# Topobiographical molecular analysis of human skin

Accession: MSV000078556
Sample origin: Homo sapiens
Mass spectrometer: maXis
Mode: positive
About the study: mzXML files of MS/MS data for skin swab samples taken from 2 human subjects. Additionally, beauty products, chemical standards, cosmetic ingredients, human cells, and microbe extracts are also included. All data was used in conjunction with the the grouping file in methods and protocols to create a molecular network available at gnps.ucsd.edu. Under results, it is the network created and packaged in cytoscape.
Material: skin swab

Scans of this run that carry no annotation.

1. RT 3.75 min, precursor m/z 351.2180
137.129,"8"
142.067,"8"
179.178,"6"
183.111,"7"
184.143,"7"
199.112,"7"
221.084,"6"
239.127,"6"
249.142,"6"
262.068,"7"
267.155,"6"
302.237,"9"
308.246,"7"
341.699,"7"
349.048,"7"
349.162,"9"
349.202,"22"
351.213,"100"

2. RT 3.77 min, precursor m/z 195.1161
101.059,"5"
108.977,"6"
123.970,"6"
125.039,"12"
135.075,"7"
135.115,"4"
137.040,"9"
139.048,"10"
153.066,"14"
154.083,"5"
156.967,"6"
187.082,"6"
193.049,"6"
195.114,"100"

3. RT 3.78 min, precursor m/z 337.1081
97.060,"7"
110.067,"6"
120.078,"5"
139.048,"7"
183.098,"8"
183.117,"6"
203.141,"8"
204.148,"6"
219.175,"11"
220.181,"8"
272.170,"7"
275.126,"7"
277.151,"6"
279.274,"8"
329.195,"6"
335.183,"20"
337.104,"100"

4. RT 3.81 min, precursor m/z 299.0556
101.057,"4"
103.074,"6"
109.095,"4"
122.997,"8"
124.006,"5"
139.073,"5"
152.160,"5"
158.975,"22"
160.972,"21"
162.965,"6"
172.993,"4"
176.036,"9"
186.985,"6"
193.143,"5"
200.987,"14"
202.983,"6"
229.019,"4"
239.237,"6"
255.007,"16"
257.002,"14"
257.049,"4"
257.245,"37"
258.247,"6"
259.003,"4"
269.073,"8"
275.254,"10"
279.137,"4"
297.054,"100"

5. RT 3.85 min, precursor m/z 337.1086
105.031,"6"
106.032,"7"
109.102,"7"
117.093,"7"
133.079,"6"
160.995,"8"
161.142,"8"
182.082,"7"
195.980,"6"
206.976,"7"
207.981,"7"
209.121,"6"
222.075,"6"
222.965,"6"
223.131,"9"
253.986,"8"
267.129,"7"
277.170,"6"
293.042,"6"
297.020,"6"
297.066,"7"
305.130,"8"
317.171,"4"
321.190,"7"
335.180,"20"
335.223,"12"
337.104,"100"

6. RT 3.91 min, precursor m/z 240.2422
105.034,"61"
106.037,"6"
109.100,"10"
160.141,"7"
163.074,"100"
164.078,"16"
165.164,"6"
201.196,"6"
202.100,"7"
207.139,"6"
209.109,"9"
221.083,"7"

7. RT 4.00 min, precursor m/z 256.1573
103.076,"5"
105.033,"20"
106.034,"4"
109.100,"3"
111.080,"4"
117.089,"3"
119.054,"3"
135.086,"3"
138.053,"2"
149.131,"3"
162.926,"2"
163.074,"100"
164.076,"9"
165.082,"3"
173.152,"5"
187.163,"3"
210.152,"2"
215.196,"3"
219.205,"3"
239.132,"4"

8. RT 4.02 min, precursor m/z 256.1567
91.055,"4"
103.076,"6"
105.032,"29"
117.091,"7"
125.097,"4"
130.132,"5"
163.075,"100"
163.145,"7"
164.077,"9"
166.170,"4"
187.060,"4"
190.074,"4"
205.175,"4"
211.031,"4"
219.213,"3"
224.178,"3"
239.131,"3"
245.094,"4"

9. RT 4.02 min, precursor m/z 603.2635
129.989,"11"
152.111,"9"
153.115,"10"
162.064,"8"
166.095,"10"
167.063,"8"
177.115,"9"
205.036,"9"
205.124,"8"
215.150,"8"
234.151,"9"
261.108,"30"
262.113,"13"
263.108,"9"
273.158,"8"
337.094,"9"
358.106,"10"
365.134,"100"
366.136,"37"
400.341,"11"
412.913,"11"
499.325,"8"
503.322,"10"
507.999,"10"
534.404,"8"
568.681,"10"
585.343,"8"
601.269,"15"

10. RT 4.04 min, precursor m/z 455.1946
147.118,"29"
171.036,"33"
177.124,"34"
187.150,"31"
189.119,"29"
228.082,"29"
261.100,"29"
266.934,"26"
278.149,"27"
341.078,"27"
349.197,"27"
353.224,"34"
393.114,"41"
411.178,"36"
430.096,"29"
437.255,"29"
447.226,"26"
452.244,"26"
452.287,"26"
453.205,"100"
453.304,"27"

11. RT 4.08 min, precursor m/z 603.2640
111.115,"7"
121.061,"6"
133.090,"7"
167.074,"7"
187.134,"6"
204.970,"7"
205.016,"6"
205.081,"6"
235.095,"6"
235.117,"7"
245.141,"10"
261.109,"15"
262.115,"7"
265.044,"7"
285.159,"7"
290.173,"7"
307.075,"7"
365.134,"100"
366.138,"23"
366.197,"9"
369.218,"7"
422.135,"7"
429.079,"9"
463.261,"6"
510.278,"8"
587.297,"6"
590.337,"7"
600.050,"7"

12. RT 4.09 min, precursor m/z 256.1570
93.070,"1"
95.084,"2"
103.075,"3"
105.033,"13"
106.036,"2"
107.087,"2"
109.101,"2"
115.075,"2"
117.089,"12"
118.093,"2"
121.102,"2"
123.046,"4"
124.054,"1"
125.057,"3"
125.095,"2"
138.051,"1"
145.117,"2"
153.159,"1"
159.138,"2"
163.074,"100"
164.078,"8"
165.082,"2"
173.156,"3"
185.083,"1"
187.166,"1"
220.218,"2"
227.155,"2"
239.126,"7"

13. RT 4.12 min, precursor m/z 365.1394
99.041,"8"
127.081,"8"
135.079,"9"
149.025,"6"
161.061,"8"
167.070,"6"
184.132,"9"
185.113,"8"
208.099,"7"
243.101,"5"
260.134,"7"
269.095,"8"
283.130,"6"
303.150,"8"
305.196,"7"
307.165,"8"
343.233,"7"
349.241,"8"
363.174,"6"
363.217,"6"
365.134,"100"

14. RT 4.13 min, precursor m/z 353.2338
125.059,"24"
139.017,"26"
167.987,"24"
171.119,"26"
182.125,"32"
184.076,"28"
192.075,"26"
193.115,"26"
202.145,"29"
203.067,"26"
205.041,"27"
205.155,"31"
208.104,"32"
209.121,"26"
232.093,"24"
234.118,"27"
245.180,"33"
278.106,"33"
281.151,"31"
295.197,"35"
298.241,"28"
307.155,"24"
315.186,"24"
320.182,"27"
326.248,"26"
333.209,"26"
351.169,"29"
351.212,"100"

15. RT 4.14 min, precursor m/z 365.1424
119.082,"47"
123.041,"40"
166.054,"43"
167.068,"47"
187.128,"64"
232.079,"55"
237.075,"43"
261.151,"43"
304.244,"38"
308.152,"40"
319.162,"47"
323.070,"47"
329.141,"40"
336.679,"40"
363.176,"100"
363.206,"77"

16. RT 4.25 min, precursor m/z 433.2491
97.102,"5"
107.086,"6"
125.093,"7"
136.084,"5"
155.144,"7"
163.042,"7"
171.102,"11"
179.023,"6"
189.112,"10"
222.113,"5"
227.127,"86"
228.134,"7"
235.129,"8"
245.138,"100"
246.139,"15"
247.148,"9"
252.953,"6"
267.161,"6"
295.196,"5"
310.053,"5"
397.219,"31"
398.223,"12"
415.232,"85"
416.234,"19"
418.242,"5"
431.181,"5"
431.260,"8"
433.249,"11"

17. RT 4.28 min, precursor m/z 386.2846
120.054,"6"
125.057,"6"
133.079,"6"
136.088,"12"
147.075,"5"
171.098,"7"
175.113,"7"
182.093,"19"
183.095,"6"
192.069,"6"
198.140,"5"
229.128,"5"
240.081,"5"
245.076,"5"
250.156,"5"
252.173,"6"
262.148,"5"
263.195,"5"
291.200,"5"
303.171,"5"
305.206,"10"
335.229,"7"
340.272,"9"
341.280,"11"
352.108,"5"
357.147,"5"
384.239,"5"
386.279,"100"

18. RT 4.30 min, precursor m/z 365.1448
121.041,"72"
139.045,"69"
149.029,"61"
159.119,"53"
166.080,"53"
177.081,"53"
203.141,"56"
212.088,"78"
213.055,"58"
225.221,"53"
243.086,"100"
250.836,"56"
251.107,"53"
273.099,"56"
275.172,"56"
281.064,"56"
289.137,"56"
317.027,"58"
327.164,"53"
334.203,"61"
349.196,"47"
363.182,"42"

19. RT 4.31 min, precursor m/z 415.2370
105.989,"19"
109.066,"17"
137.064,"16"
149.102,"16"
153.094,"16"
161.058,"13"
171.102,"29"
172.102,"20"
173.103,"15"
179.085,"15"
189.112,"48"
195.137,"17"
210.036,"13"
221.104,"13"
227.127,"100"
228.131,"47"
279.191,"14"
307.200,"13"
310.989,"13"
359.258,"13"
363.214,"14"
369.138,"15"
377.273,"15"
381.257,"15"
385.156,"15"
397.149,"14"
397.223,"18"
399.077,"13"

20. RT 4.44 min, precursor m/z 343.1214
105.032,"47"
106.038,"25"
116.054,"14"
118.039,"14"
123.114,"18"
126.028,"15"
153.015,"26"
155.102,"16"
157.126,"13"
163.074,"100"
171.096,"25"
179.140,"15"
181.012,"13"
182.007,"17"
183.097,"23"
193.120,"15"
199.073,"13"
199.143,"15"
211.106,"16"
221.874,"13"
246.154,"15"
261.907,"14"
284.833,"14"
285.073,"30"
311.219,"16"
313.068,"22"
328.094,"22"
341.322,"14"

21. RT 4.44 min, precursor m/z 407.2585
93.045,"65"
107.087,"27"
121.039,"100"
123.042,"32"
127.110,"35"
135.115,"76"
139.049,"81"
207.067,"35"
223.208,"37"
229.053,"32"
229.143,"37"
231.141,"39"
235.116,"37"
240.153,"26"
245.144,"39"
273.027,"31"
281.044,"35"
337.223,"34"
362.245,"32"
364.181,"31"
371.235,"31"
383.220,"31"
384.291,"34"
389.237,"35"
405.222,"69"

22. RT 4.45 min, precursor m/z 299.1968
107.045,"6"
109.099,"5"
123.068,"5"
133.101,"5"
136.072,"6"
137.134,"5"
146.097,"5"
147.104,"5"
167.142,"5"
179.180,"5"
182.114,"7"
183.170,"5"
200.199,"8"
215.199,"5"
226.216,"25"
234.218,"14"
236.236,"24"
239.224,"8"
246.226,"6"
251.198,"5"
257.246,"33"
258.248,"25"
264.228,"8"
266.248,"100"
275.256,"8"
276.093,"5"
276.261,"5"
284.257,"6"

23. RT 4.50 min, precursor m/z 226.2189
95.082,"48"
105.929,"50"
109.102,"100"
116.073,"48"
128.114,"50"
138.135,"48"
143.933,"45"
145.925,"57"
146.933,"57"
149.061,"48"
150.058,"43"
153.041,"48"
153.087,"55"
159.071,"45"
161.099,"48"
176.086,"64"
177.095,"55"
181.158,"45"
186.956,"89"
194.100,"45"
195.064,"59"
195.109,"48"
196.116,"50"
202.100,"52"
207.135,"50"
207.184,"45"
209.161,"80"
209.187,"61"

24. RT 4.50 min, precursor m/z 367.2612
128.069,"6"
143.102,"6"
164.121,"8"
223.131,"5"
227.132,"6"
239.062,"5"
245.116,"6"
247.215,"6"
273.184,"6"
307.151,"5"
323.256,"7"
325.182,"6"
342.850,"5"
349.249,"5"
365.137,"100"
365.189,"11"

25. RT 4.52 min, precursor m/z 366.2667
93.069,"18"
99.057,"16"
112.075,"17"
119.087,"17"
123.044,"15"
147.060,"17"
167.070,"15"
187.109,"25"
207.094,"18"
209.155,"18"
212.119,"18"
225.155,"21"
243.099,"14"
251.066,"15"
278.052,"15"
280.188,"15"
283.171,"22"
287.284,"15"
291.173,"17"
293.099,"20"
301.104,"19"
305.172,"18"
310.216,"15"
348.253,"84"
349.213,"24"
349.251,"33"
359.277,"16"
366.262,"100"

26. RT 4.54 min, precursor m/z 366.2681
115.111,"11"
119.087,"12"
125.139,"11"
140.114,"12"
141.113,"12"
150.068,"13"
157.079,"11"
158.079,"11"
159.116,"11"
161.134,"14"
167.065,"14"
187.150,"11"
195.104,"11"
198.120,"12"
212.119,"14"
239.124,"11"
262.190,"13"
267.117,"13"
274.092,"11"
281.171,"13"
297.150,"17"
307.192,"11"
309.193,"12"
320.066,"18"
325.193,"13"
348.251,"60"
349.256,"20"
366.265,"100"

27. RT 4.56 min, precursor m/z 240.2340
105.036,"4"
109.100,"3"
117.071,"3"
128.063,"3"
131.104,"3"
154.976,"3"
163.074,"17"
164.083,"4"
165.133,"3"
183.172,"2"
189.093,"4"
196.110,"3"
198.095,"3"
212.093,"3"
218.126,"4"
240.231,"100"

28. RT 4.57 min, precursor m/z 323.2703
95.082,"9"
99.051,"10"
101.063,"7"
119.043,"7"
119.087,"8"
123.077,"14"
125.132,"11"
139.050,"8"
139.072,"9"
155.181,"7"
157.116,"8"
159.134,"9"
177.157,"14"
247.219,"7"
249.204,"7"
259.125,"10"
262.097,"7"
262.215,"23"
267.267,"17"
271.173,"9"
285.277,"100"
288.161,"7"
289.178,"8"
303.289,"39"
308.250,"8"
321.205,"11"
321.246,"15"
323.266,"33"

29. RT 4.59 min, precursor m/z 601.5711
149.083,"6"
157.052,"6"
163.078,"6"
168.105,"7"
177.111,"5"
189.122,"7"
221.137,"6"
221.844,"6"
237.114,"7"
240.078,"7"
240.231,"56"
241.235,"13"
261.111,"9"
262.206,"6"
263.212,"6"
293.079,"7"
294.173,"6"
301.284,"100"
302.287,"38"
303.289,"10"
357.192,"6"
365.132,"14"
365.281,"15"
444.242,"6"
520.650,"6"
547.727,"6"
571.310,"7"
592.367,"6"

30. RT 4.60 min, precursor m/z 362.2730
93.067,"15"
105.030,"47"
126.053,"17"
127.075,"15"
163.030,"21"
163.074,"100"
164.074,"20"
200.126,"16"
205.124,"15"
209.132,"18"
240.230,"53"
241.236,"26"
262.216,"15"
299.134,"15"
307.269,"27"
318.285,"16"
319.247,"15"
332.225,"15"
336.154,"18"
341.236,"20"
343.158,"50"
345.713,"19"
347.301,"15"
349.249,"15"
351.198,"19"
359.245,"15"
360.223,"16"
362.268,"67"
